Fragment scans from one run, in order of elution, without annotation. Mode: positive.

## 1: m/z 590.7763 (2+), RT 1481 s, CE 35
235.1679 7
331.1951 7
349.1178 9
451.4835 7
465.5513 9
499.9838 11
500.8755 10
508.6172 29
509.5363 78
517.3453 11
518.2098 9
564.8172 9
567.7039 7
568.4002 7
573.2463 34
574.0714 9
582.1724 100
582.9892 13
733.6386 13
791.5373 11
832.5172 38
833.5019 18
850.5712 8
920.4758 22
921.5787 10
946.6439 22
947.6324 14
1017.5286 7

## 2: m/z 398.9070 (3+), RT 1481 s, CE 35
147.9509 3
219.1358 10
247.0410 7
287.2767 6
360.3518 3
381.2201 3
384.3320 7
387.2137 52
393.2520 16
466.0546 25
474.1087 3
475.0530 100
476.0008 8
515.5925 13
524.6255 19
525.4315 3
530.5430 3
533.6481 4
539.4141 18
540.1818 13
548.4860 52
549.1034 50
573.3586 4
604.4095 5

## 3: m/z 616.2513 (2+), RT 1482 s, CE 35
258.2160 5
275.1295 6
386.1937 6
403.2181 6
404.2742 8
514.2454 5
532.2330 10
543.5399 8
550.1294 5
558.7036 32
559.5417 15
567.5872 100
568.3726 13
598.7441 7
599.5222 11
602.4659 4
607.6782 36
608.4287 9
700.3839 20
701.3439 8
828.1564 7
829.3757 25
830.3437 11
957.4839 38
958.4200 19
1085.5322 52
1086.5321 22
1087.4901 8

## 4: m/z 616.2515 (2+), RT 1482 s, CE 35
257.0833 4
258.1873 4
275.1472 6
386.2852 3
403.1850 6
404.3788 9
494.4792 4
514.3785 4
515.5488 7
532.2876 9
543.4422 5
550.2371 4
558.7175 34
559.4499 12
567.5573 100
598.6282 7
599.4082 8
602.4252 3
607.6432 20
700.3108 17
828.4177 8
829.3691 21
830.5203 6
957.4260 31
958.5251 14
987.5895 6
1085.4569 44
1086.5250 19

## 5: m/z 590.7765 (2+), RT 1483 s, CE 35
235.1766 10
331.1630 6
332.2445 14
349.3046 9
465.3223 8
500.0314 14
501.1118 9
508.6567 37
509.5192 81
510.4312 11
517.7579 25
518.4667 12
559.5466 6
573.2585 36
574.3167 13
582.1916 100
583.0257 34
733.4936 13
832.4295 52
833.5922 17
850.6413 11
920.3962 18
921.4341 10
929.6312 9
931.5538 6
946.5588 32
947.6360 11
1017.6525 7

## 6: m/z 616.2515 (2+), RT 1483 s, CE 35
275.1551 7
386.3257 4
404.3027 9
514.2617 5
515.3191 5
532.3466 9
543.5587 6
558.7112 30
559.4283 17
567.5394 100
568.4830 13
598.7246 6
599.5744 8
602.4571 6
607.7607 38
608.5394 7
700.3020 20
701.3777 6
828.3655 8
829.3651 24
830.3981 7
957.3997 34
958.4006 14
987.5625 5
1068.6338 5
1085.4589 42
1086.4729 21
1087.4324 7

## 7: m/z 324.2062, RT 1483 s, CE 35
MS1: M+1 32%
268.2249 100

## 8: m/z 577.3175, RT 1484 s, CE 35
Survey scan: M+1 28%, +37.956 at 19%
361.1323 3
377.1697 4
389.1655 5
424.1750 20
425.0546 7
432.2906 6
442.1541 41
443.2346 11
460.2092 100
461.3392 22
523.1974 4
541.2380 13
542.2767 7
559.3178 16
560.3538 7

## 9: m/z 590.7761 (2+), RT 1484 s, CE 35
235.0863 8
332.2097 12
349.2413 9
390.2338 5
465.4189 10
491.3751 6
495.6472 7
500.2233 12
503.4844 5
508.8422 41
509.5943 42
517.4287 10
559.9442 5
564.7689 7
573.3468 19
574.1260 6
582.2587 100
583.0193 30
646.4017 8
791.4898 6
832.4261 41
833.6675 13
850.6296 22
920.4468 9
921.4175 6
946.5030 19
947.5949 12
1018.5760 8

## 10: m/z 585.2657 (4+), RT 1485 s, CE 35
565.6339 16
569.9982 4
572.2407 48
576.6556 10
625.0091 4
690.9202 20
691.5649 3
694.8088 11
697.0494 3
718.7975 19
724.8167 100
730.8321 19
1969.2194 4
1992.3273 5

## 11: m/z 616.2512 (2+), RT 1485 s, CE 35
257.1241 4
275.1200 7
403.2541 4
404.2897 8
494.4822 4
514.2687 4
532.3205 11
543.6061 7
549.9974 4
558.7607 23
559.4904 10
567.5718 100
568.4905 10
599.0204 13
599.9281 4
602.4037 4
607.6122 35
608.4876 6
700.3167 21
701.2876 7
828.2537 7
829.3119 21
830.3458 8
957.4208 33
958.4371 17
1085.4604 44
1086.5023 27
1087.3876 7

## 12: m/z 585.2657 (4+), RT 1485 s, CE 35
565.4263 11
569.3034 4
570.2512 4
572.0552 47
576.4285 4
625.0478 4
690.8472 22
694.7400 10
697.1605 6
718.6502 17
724.6841 100
730.6724 18
1878.6244 5
1911.0924 5
1952.1793 9
1966.8640 5
1968.3993 4
1970.7123 12
1979.9188 11
1989.5177 6
1996.3250 8
1997.2141 8
1998.7102 7

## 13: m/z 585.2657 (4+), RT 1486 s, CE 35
539.4011 4
565.4329 10
566.0742 6
569.7689 3
572.2388 52
576.6153 11
691.1042 16
691.8538 3
694.7469 14
697.0503 6
713.0859 3
718.8642 21
724.8589 100
730.5085 11
731.3210 14
1930.7250 5
1941.9777 4
1954.7880 4
1967.2078 4
1977.7042 4
1987.6215 3
1988.4963 4
1996.0867 3
1999.1390 5

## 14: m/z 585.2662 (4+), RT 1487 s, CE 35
539.3926 5
565.5682 19
569.4857 5
572.1570 76
574.0260 7
576.4347 6
577.0835 5
625.0327 7
675.9997 3
691.1849 28
694.6559 13
697.1423 4
712.8618 3
718.8729 20
724.8273 100
730.8524 24
1865.3967 5
1896.9358 3
1924.3304 4
1952.2332 9
1952.8734 7
1970.9163 6
1974.6204 7
1975.3094 6
1976.5558 5
1978.6859 3
1979.8185 7
1997.9905 20

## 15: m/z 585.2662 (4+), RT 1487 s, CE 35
539.3118 3
565.6084 21
569.0562 3
572.0462 47
576.6832 7
624.8568 6
675.7540 3
690.9282 23
694.4983 12
697.0279 4
718.5905 14
724.7364 100
730.6726 16
1889.4376 4
1952.3785 5
1958.9260 28
1961.0673 3
1964.2565 4
1970.5096 5
1977.6007 10
1980.5858 4
1981.8239 3
1988.2273 12
1994.6578 9
1995.3676 3

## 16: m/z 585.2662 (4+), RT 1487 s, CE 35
539.3560 4
565.6727 20
570.0891 8
572.2376 62
576.5849 9
625.0147 5
691.0562 25
694.8674 8
718.6104 11
719.2656 11
724.8425 100
730.6383 13
731.3101 8
1900.0037 4
1903.1429 17
1916.3884 4
1917.9163 11
1929.8502 3
1935.7590 4
1939.6371 16
1949.1525 4
1961.6400 28
1985.8671 5
1987.6749 7
1988.9623 5
1990.1360 5
1993.8812 5
1998.2927 11

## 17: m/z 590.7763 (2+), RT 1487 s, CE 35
235.0267 14
331.1796 9
332.1254 10
349.3091 11
451.6823 9
465.4016 9
499.6328 8
500.4149 11
501.2451 8
508.5987 58
509.3358 64
510.1071 34
517.4216 23
518.2527 10
564.7886 7
568.7420 8
573.5437 35
582.1353 100
582.9534 33
733.5163 7
832.5300 49
833.5031 19
834.5705 8
850.5353 40
851.3950 12
920.4177 37
929.9828 7
946.5659 34

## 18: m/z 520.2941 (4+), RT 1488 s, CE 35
378.6441 9
387.4753 16
443.2789 5
454.5893 5
491.6698 6
492.4913 7
495.7399 10
511.7537 38
512.3993 17
606.0146 34
611.8077 100
623.3932 6
644.5563 7
653.7072 23
654.8231 20
660.6663 19
661.3159 10
707.1305 26
802.0504 6
802.9331 5
1864.6516 7
1923.8571 5
1960.4015 43
1966.1779 78
1968.8909 7
1986.4210 32
1994.2781 34
1995.3102 6

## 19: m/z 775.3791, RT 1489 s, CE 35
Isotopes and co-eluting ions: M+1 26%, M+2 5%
345.2388 5
446.3687 6
452.3600 4
470.2796 9
496.1167 3
513.3186 3
514.3224 4
523.2399 8
524.3029 10
531.0622 6
531.7916 11
541.3466 95
542.2619 58
559.3698 100
560.3032 74
561.3297 17
656.3912 5
757.4042 13
758.4557 13

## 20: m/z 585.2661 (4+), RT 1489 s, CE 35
539.4340 9
543.8030 5
565.7158 37
569.0536 7
572.2659 83
576.5936 14
625.0356 5
691.0302 38
694.7237 9
696.8898 5
718.7539 31
724.6707 100
725.3267 30
730.6576 23
731.3640 7
1888.8231 4
1913.1339 10
1925.5377 8
1938.5822 9
1942.6683 15
1943.5302 26
1954.5065 11
1983.3944 4
1985.3625 13
1992.1315 17
1993.6805 6
1995.7841 6
1996.6815 4

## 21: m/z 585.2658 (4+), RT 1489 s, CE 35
539.3455 7
565.5123 18
569.3754 6
572.0823 38
576.4575 7
625.0153 5
675.8594 4
691.0706 19
694.7185 8
696.9992 5
718.7152 16
724.6939 100
730.6786 10
1907.9871 4
1939.5398 6
1957.2118 3
1969.3542 5
1970.8458 19
1977.6614 5
1978.5944 11
1983.9493 3
1985.5510 13
1988.5372 4
1994.4327 35
1996.3307 39
1997.5056 6

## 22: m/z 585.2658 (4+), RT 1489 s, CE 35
539.5812 4
565.5280 15
566.2233 9
569.1639 4
572.2025 59
576.6843 8
625.0313 3
690.8398 18
691.5035 11
694.7964 11
697.1135 4
718.7388 14
724.8702 100
730.4631 9
731.0709 15
1845.3827 4
1870.4250 9
1927.8536 4
1937.4677 10
1943.3756 4
1976.8910 11
1982.6003 4
1992.4855 3

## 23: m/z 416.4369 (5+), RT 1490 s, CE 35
378.4351 4
387.5164 7
390.4938 9
393.9507 5
404.5247 4
409.7055 11
443.2869 3
450.2090 5
454.8353 12
459.1393 29
487.1783 8
491.2079 7
491.8475 32
495.8774 100
516.3216 10
517.0106 5
567.1020 9
572.1024 9
604.1799 4
1962.5760 4
1974.5358 6
1981.1624 9
1983.5751 6
1985.2911 4
1991.4445 3

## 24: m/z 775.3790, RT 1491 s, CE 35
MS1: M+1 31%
345.1188 3
513.4240 4
514.2934 3
523.2618 15
524.2817 6
531.2917 5
541.3122 82
542.3632 34
559.2718 100
560.3121 34
561.3753 13
562.4030 5
656.4217 4
757.3945 10
758.3679 6

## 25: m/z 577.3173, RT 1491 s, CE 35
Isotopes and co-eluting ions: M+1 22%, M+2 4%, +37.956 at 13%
371.2018 5
377.2083 3
389.1480 5
424.2117 17
425.2557 7
432.2757 5
442.1578 35
443.2001 11
460.2643 100
461.2661 24
523.3051 4
541.3155 10
542.3718 6
559.3351 19
560.3542 6

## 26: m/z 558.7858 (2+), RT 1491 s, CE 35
396.8876 10
435.9634 100
441.9689 4
450.8782 90
451.5400 19
459.9857 12
468.8012 14
540.8337 77
541.5135 12
549.8113 44
550.4673 8

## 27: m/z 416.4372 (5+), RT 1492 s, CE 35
378.5212 3
387.3069 4
388.0717 5
390.2975 11
393.9359 5
406.1817 3
409.7114 15
450.3787 6
454.7981 15
459.1142 32
487.2277 7
491.5479 46
492.4580 5
495.8139 100
496.6801 4
516.3505 11
517.1083 5
567.0818 8
571.8244 5
572.6368 4
604.0397 3
1900.9718 5
1942.6970 6
1947.6188 5
1958.9191 5

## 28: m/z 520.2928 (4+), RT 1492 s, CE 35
378.4532 20
379.2903 7
387.2999 14
388.1684 8
471.7171 9
495.9279 15
511.8721 63
578.2231 9
602.1398 9
605.9397 64
606.6755 11
611.7209 100
612.6426 13
623.5984 18
644.6342 17
649.5424 8
653.6747 32
655.0122 47
660.7273 44
707.1894 65
1886.9286 17
1943.5314 13
1960.5085 13
1969.7990 8
1981.2570 8
1993.1941 20
1995.6906 12
1999.3326 11

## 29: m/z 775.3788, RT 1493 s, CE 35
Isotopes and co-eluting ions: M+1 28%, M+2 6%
345.2183 3
490.2168 6
513.3304 3
523.2697 14
524.2314 6
531.3184 9
541.3298 81
542.2845 26
559.3045 100
560.2708 25
561.2607 13
656.3209 3
757.3461 10
758.4277 4

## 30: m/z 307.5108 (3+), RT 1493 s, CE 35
219.1146 5
246.9814 4
286.5930 3
295.8484 4
329.3463 9
337.8737 38
402.9826 13
411.4604 100

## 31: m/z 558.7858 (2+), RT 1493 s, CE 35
387.6164 3
396.3672 4
397.0148 8
435.8422 73
436.5159 34
450.8389 64
451.4776 24
459.8407 12
468.9645 13
477.9421 5
541.0131 100
549.9193 50
622.4952 3
736.9811 3

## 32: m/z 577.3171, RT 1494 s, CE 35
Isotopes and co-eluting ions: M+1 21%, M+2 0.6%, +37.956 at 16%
371.1201 7
389.1930 4
390.2305 5
424.2442 14
425.3097 9
432.2408 5
442.1855 40
443.3144 15
460.2319 100
461.2806 33
523.3003 3
524.3859 4
541.3858 16
542.3919 8
559.2775 16
560.3701 6

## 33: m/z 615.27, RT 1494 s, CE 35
302.2167 6
399.4261 3
417.3204 3
427.2353 3
498.2928 14
516.3231 100
517.3372 6
527.3585 4
554.4724 4
565.7862 6
571.3062 45
582.6885 6
585.5554 6
586.3431 3
587.9033 4
590.7684 8
597.4865 55
598.3896 14

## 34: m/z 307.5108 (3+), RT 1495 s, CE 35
219.1093 6
246.9892 5
295.9661 5
329.3560 6
337.8628 44
402.9509 16
411.4642 100

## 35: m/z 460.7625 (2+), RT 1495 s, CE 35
219.0477 16
247.1050 22
304.2548 4
329.2643 8
337.8007 18
360.2801 3
395.6645 4
404.0614 6
411.3534 59
443.3520 8
452.4076 92
453.0295 30
489.4067 12
524.2048 6
538.3473 5
541.6974 5
542.6771 3
543.4220 6
561.4259 7
657.5473 21
674.4752 100
675.5036 33
770.5071 4
788.5905 14
804.6707 3

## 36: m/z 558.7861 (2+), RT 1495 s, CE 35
396.8328 6
436.0253 99
451.0151 100
459.8441 7
468.8510 7
477.9208 5
531.9441 4
540.9991 77
549.9361 46

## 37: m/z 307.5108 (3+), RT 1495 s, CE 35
219.0706 4
247.0558 5
286.7335 3
295.9361 4
302.0389 5
329.2635 4
337.8894 45
402.8976 10
403.8392 4
411.5395 100

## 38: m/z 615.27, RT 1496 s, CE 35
470.3137 7
498.3586 13
516.2319 100
517.2087 6
553.2717 4
565.3571 4
566.0334 5
571.4265 56
582.8000 3
593.2073 4
597.3252 48
598.4501 4
603.1698 3

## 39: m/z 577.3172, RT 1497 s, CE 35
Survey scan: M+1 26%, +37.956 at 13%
343.0437 5
361.2717 5
371.1244 6
389.2296 4
406.2767 4
415.3158 3
424.2032 24
432.2109 11
442.2164 50
460.2821 100
523.3076 6
541.3795 17
559.3522 20

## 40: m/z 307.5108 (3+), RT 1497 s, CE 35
219.1712 4
247.1010 6
295.9370 4
329.2547 5
337.8689 43
402.9778 14
411.4868 100

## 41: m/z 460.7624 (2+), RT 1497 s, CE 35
219.1762 17
247.0854 13
337.8514 30
394.7447 4
403.0120 7
403.9054 6
411.4627 75
435.3739 4
443.4937 18
452.5021 87
489.4224 19
533.0563 5
542.4614 11
543.3904 4
617.4626 5
656.9487 7
657.5737 19
658.5456 8
674.4620 100
675.5421 31
689.6841 7
770.5901 6
771.5274 6
788.2077 10
788.8802 9
789.7381 7
804.5012 9
821.3960 4

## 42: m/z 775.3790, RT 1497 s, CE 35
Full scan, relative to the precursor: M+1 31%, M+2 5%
320.0720 4
329.1240 4
345.9745 4
356.0357 4
412.4420 3
471.9274 5
488.2496 9
489.2216 6
491.0920 4
496.4034 4
523.3552 8
524.4327 16
525.3509 6
531.4077 6
532.2977 13
541.1990 24
542.2942 81
543.3871 48
559.1837 37
560.2643 100
561.3305 78
562.4134 14
563.3657 11
569.1731 15
587.2709 17
640.3046 4
658.4345 17
759.4775 29

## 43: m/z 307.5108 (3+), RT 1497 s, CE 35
219.1213 4
247.0894 5
296.0204 5
301.9779 3
329.2858 5
337.8791 50
402.7603 7
403.3843 4
411.5285 100
412.4330 5

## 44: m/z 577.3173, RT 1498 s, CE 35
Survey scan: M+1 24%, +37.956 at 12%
361.1177 3
371.1660 6
389.1543 4
424.2184 22
432.2579 7
442.1716 45
460.2997 100
523.2198 4
541.3163 16
559.3489 16

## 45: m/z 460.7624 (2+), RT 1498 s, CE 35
219.2095 11
231.9745 4
247.0095 26
337.6970 33
338.3481 9
403.7932 16
411.3215 52
411.9962 30
430.0885 4
443.4999 35
452.2144 58
452.9213 41
489.3926 14
490.3087 4
538.0682 5
542.3539 8
617.5090 6
657.3697 25
658.2892 7
674.5061 100
675.5414 21
689.3924 4
690.0613 7
770.6057 8
788.6046 22
789.6335 11
804.4614 4
821.7017 9

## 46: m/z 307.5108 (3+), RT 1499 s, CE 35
219.0675 4
247.1077 7
286.6757 4
292.7940 3
296.1263 6
301.9171 5
329.2865 5
337.9062 50
403.0359 10
411.4764 100
412.4733 6

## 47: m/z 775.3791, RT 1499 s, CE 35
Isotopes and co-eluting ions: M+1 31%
274.1859 4
339.7980 5
352.9941 5
453.2191 4
454.3815 6
470.2300 5
479.4132 5
515.1583 7
523.5389 6
524.4459 15
525.4327 16
531.1853 10
532.4188 6
533.2323 6
541.4412 42
542.2974 73
543.3752 79
559.2824 49
560.2877 100
561.2983 64
562.4542 18
563.3876 5
569.4276 17
587.3577 21
640.4131 6
658.4407 14
758.7493 20
759.4965 26

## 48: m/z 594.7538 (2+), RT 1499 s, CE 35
269.9959 36
347.2511 32
358.4318 15
359.2123 53
376.2200 38
448.1748 100
449.1163 17
465.4302 12
545.9306 28
558.0729 15
561.7186 36
568.0661 21
576.1564 89
577.1706 7
887.4836 24

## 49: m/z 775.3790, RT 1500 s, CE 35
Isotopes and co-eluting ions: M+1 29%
490.2857 5
505.2245 3
513.2622 4
523.3255 16
531.4153 9
541.3094 96
559.2826 100
561.2516 14
757.4846 12

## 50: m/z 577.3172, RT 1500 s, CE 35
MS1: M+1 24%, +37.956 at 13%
343.1425 4
361.2123 4
371.2836 6
377.2150 4
389.1407 8
406.1359 4
424.2868 21
432.3126 8
442.1392 51
460.2163 100
523.1696 5
541.2781 17
559.3821 19

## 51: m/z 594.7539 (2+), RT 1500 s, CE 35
203.9816 8
248.1067 5
329.1944 3
347.0453 15
348.1091 6
358.0500 5
359.4312 4
376.1516 5
397.2569 8
404.3152 8
429.3374 5
430.3345 5
448.2166 34
449.5428 5
496.9976 4
545.6155 13
548.1157 4
569.1065 6
576.3202 100
577.3351 28
887.6795 15

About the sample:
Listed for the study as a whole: food metagenome, blank sample
Acquired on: LTQ-FT (Thermo Fisher Scientific)
Run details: food: Yogurt; organism: food metagenome
Project: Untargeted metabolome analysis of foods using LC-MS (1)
